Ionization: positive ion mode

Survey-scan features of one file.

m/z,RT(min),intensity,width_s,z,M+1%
608.273,14.92,7.3e1,3,-,-
761.486,14.92,7.2e1,10,-,-
785.472,14.92,6.3e1,8,-,-
736.488,14.92,4.2e1,9,-,-
732.572,14.92,4.2e1,4,-,-
245.882,14.92,3.9e1,17,-,-
781.552,14.92,3.3e1,10,1,72
845.501,14.93,5.7e1,8,-,-
337.169,14.93,5.6e1,5,-,-
281.249,14.93,5.2e1,5,-,-
354.332,14.93,4.4e1,4,-,-
673.284,14.93,3.1e1,6,-,-
790.519,14.93,2.9e1,6,-,-
263.240,14.93,1.0e2,6,-,-
800.471,14.93,6.3e1,3,-,-
840.551,14.93,4.4e1,4,-,-
349.206,14.93,3.7e1,9,-,-
182.962,14.94,7.8e1,57,-,-
143.960,14.95,7.6e1,48,-,-
627.473,14.95,5.6e1,4,-,-
645.268,14.96,9.4e1,9,-,-
336.322,14.96,3.1e1,4,-,-
794.532,14.97,6.3e1,3,-,-
108.906,14.98,3.4e1,15,-,-
622.680,14.98,9.8e1,4,-,-
143.962,14.98,6.9e1,4,-,-
610.268,14.98,6.7e1,5,-,-
749.493,14.98,6.0e1,5,-,-
716.263,14.98,5.4e1,4,-,-
1299.466,14.98,4.0e1,9,1,69
987.614,14.98,3.9e1,10,-,-
354.328,14.98,3.9e1,5,-,-
765.482,14.98,2.9e1,4,-,-
640.281,14.99,1.0e2,12,-,-
1244.065,14.99,7.9e1,8,-,-
706.275,14.99,5.9e1,7,-,-
718.269,14.99,5.7e1,4,-,-
698.262,14.99,5.4e1,5,-,-
758.262,14.99,4.7e1,7,-,-
111.520,14.99,4.6e1,13,-,-
